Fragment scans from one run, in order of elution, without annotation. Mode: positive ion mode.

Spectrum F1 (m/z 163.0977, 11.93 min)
Mass: 163.0981, 140.0821, 136.0872, 123.0792, 122.0715, 120.0558, 98.0713, 97.0760, 95.0605, 82.0528, 81.0450, 79.0294
I: 817, 324, 357, 333, 999, 34, 78, 51, 95, 328, 381, 50

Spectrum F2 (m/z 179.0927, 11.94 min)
Mass: 179.0932, 137.0824, 120.0558, 110.0713, 96.0557, 95.0605
I: 197, 999, 58, 37, 42, 205

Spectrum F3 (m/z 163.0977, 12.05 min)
Mass: 163.0980, 140.0820, 136.0871, 123.0792, 122.0715, 121.0760, 98.0713, 97.0763, 95.0604, 82.0527, 81.0450, 79.0294
I: 894, 328, 387, 376, 999, 35, 74, 60, 100, 348, 349, 41

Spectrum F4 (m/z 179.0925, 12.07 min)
Mass: 179.0930, 161.0826, 138.0667, 137.0823, 120.0558, 110.0716, 96.0558, 95.0604
I: 182, 33, 37, 999, 59, 33, 40, 237

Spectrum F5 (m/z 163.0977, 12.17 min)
Mass: 163.0980, 140.0820, 136.0871, 123.0792, 122.0714, 121.0762, 98.0714, 97.0763, 95.0605, 82.0527, 81.0449, 79.0294
I: 866, 285, 399, 297, 999, 34, 57, 77, 122, 331, 367, 38

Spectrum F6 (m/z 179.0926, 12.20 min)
Mass: 179.0930, 161.0830, 137.0824, 120.0557, 96.0557, 95.0605
I: 175, 30, 999, 55, 34, 246

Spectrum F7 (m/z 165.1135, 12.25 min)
Mass: 165.1137, 138.1027, 124.0871, 122.0714, 95.0604, 83.0606, 81.0449
I: 125, 57, 131, 999, 43, 45, 30

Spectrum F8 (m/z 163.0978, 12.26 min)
Mass: 163.0980, 140.0820, 136.0871, 123.0792, 122.0715, 98.0715, 97.0762, 95.0605, 82.0528, 81.0450, 79.0293
I: 895, 302, 395, 348, 999, 58, 55, 114, 393, 397, 47

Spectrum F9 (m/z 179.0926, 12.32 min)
Mass: 179.0929, 161.0822, 137.0823, 120.0556, 96.0557, 95.0604
I: 173, 32, 999, 55, 39, 209

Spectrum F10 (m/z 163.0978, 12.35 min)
Mass: 163.0980, 140.0819, 136.0870, 123.0792, 122.0714, 121.0762, 98.0712, 97.0761, 95.0604, 82.0527, 81.0449, 79.0292
I: 876, 290, 316, 328, 999, 38, 51, 67, 100, 351, 413, 38

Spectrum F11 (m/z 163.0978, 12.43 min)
Mass: 163.0980, 140.0820, 136.0871, 123.0792, 122.0714, 121.0763, 98.0715, 97.0760, 95.0605, 82.0528, 81.0449, 79.0292
I: 895, 303, 352, 328, 999, 38, 81, 59, 80, 305, 334, 38

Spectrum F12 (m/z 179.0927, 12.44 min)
Mass: 179.0932, 161.0822, 138.0667, 137.0824, 120.0559, 110.0716, 96.0557, 95.0605
I: 199, 34, 31, 999, 58, 35, 40, 251

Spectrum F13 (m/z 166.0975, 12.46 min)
Mass: 166.0977, 148.0871, 125.0711, 124.0871, 123.0752, 122.0712, 107.0606, 83.0606
I: 448, 63, 40, 999, 130, 64, 83, 124

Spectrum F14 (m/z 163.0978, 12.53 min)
Mass: 163.0980, 140.0819, 136.0870, 123.0792, 122.0714, 121.0762, 120.0557, 98.0714, 97.0761, 95.0604, 82.0527, 81.0449, 79.0292
I: 863, 290, 351, 319, 999, 32, 30, 45, 63, 95, 342, 324, 49

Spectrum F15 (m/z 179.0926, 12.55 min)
Mass: 179.0929, 161.0827, 137.0823, 120.0560, 110.0715, 96.0556, 95.0605
I: 183, 43, 999, 57, 39, 42, 244

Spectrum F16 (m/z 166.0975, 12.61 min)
Mass: 166.0977, 148.0872, 125.0711, 124.0871, 123.0749, 122.0714, 107.0605, 83.0606
I: 383, 53, 63, 999, 68, 39, 70, 107

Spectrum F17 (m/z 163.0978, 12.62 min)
Mass: 163.0980, 140.0819, 136.0870, 123.0791, 122.0714, 98.0712, 97.0760, 95.0605, 82.0527, 81.0449, 79.0292
I: 894, 256, 400, 315, 999, 65, 63, 92, 336, 309, 38

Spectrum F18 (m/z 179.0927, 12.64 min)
Mass: 179.0931, 161.0824, 137.0823, 120.0558, 96.0558, 95.0605
I: 171, 35, 999, 56, 39, 231

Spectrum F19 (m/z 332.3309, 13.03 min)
Mass: 332.3314, 240.2691, 91.0544
I: 999, 257, 392

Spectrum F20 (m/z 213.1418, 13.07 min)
Mass: 213.1422, 197.1107, 195.1315, 195.0947, 179.1003, 162.9930, 147.0224, 145.0431, 131.0273, 129.0481, 113.0166, 95.0161
I: 999, 81, 169, 8, 51, 10, 22, 258, 46, 186, 14, 10

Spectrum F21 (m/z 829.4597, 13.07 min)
Mass: 829.4619, 483.1873, 435.1916, 420.8857, 352.8984, 317.2072, 226.9520, 216.9860, 216.9232, 198.9745, 158.9645, 90.9767
I: 628, 51, 33, 34, 38, 91, 159, 31, 84, 999, 80, 74

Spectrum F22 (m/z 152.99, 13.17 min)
Mass: 140.9755, 140.9515, 135.9703, 131.9745, 130.0164, 129.9791, 127.9896, 126.9723, 117.9597, 113.9638, 112.0180, 111.9685, 106.9631, 102.9483, 101.0110, 100.0144, 98.0074, 97.0096, 89.0021, 88.9525, 88.0044, 79.9967
I: 60, 34, 96, 47, 34, 681, 42, 38, 138, 53, 144, 999, 145, 32, 51, 115, 415, 57, 583, 388, 95, 39

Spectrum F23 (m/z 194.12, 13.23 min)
Mass: 194.1178, 188.9252, 178.9911, 170.9731, 165.9782, 156.9754, 156.9574, 155.9749, 152.9949, 149.0598, 147.9673, 147.9567, 143.9750, 142.9784, 141.9705, 135.0441, 129.9791, 125.9645, 124.9777, 118.9546, 117.9566, 111.9685, 108.9611, 107.0492, 102.9484, 88.9523, 82.9333
I: 999, 16, 22, 217, 19, 15, 21, 72, 14, 15, 26, 26, 39, 118, 116, 480, 148, 52, 15, 49, 15, 201, 24, 27, 36, 28, 35

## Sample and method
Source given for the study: environmental samples
Acquired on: Q Exactive
Study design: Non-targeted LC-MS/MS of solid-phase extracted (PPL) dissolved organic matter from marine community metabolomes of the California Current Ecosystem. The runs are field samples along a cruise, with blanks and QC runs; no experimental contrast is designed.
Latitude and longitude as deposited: 34.85 N, 121.45 W
Material: seawater dissolved organic matter
Extract: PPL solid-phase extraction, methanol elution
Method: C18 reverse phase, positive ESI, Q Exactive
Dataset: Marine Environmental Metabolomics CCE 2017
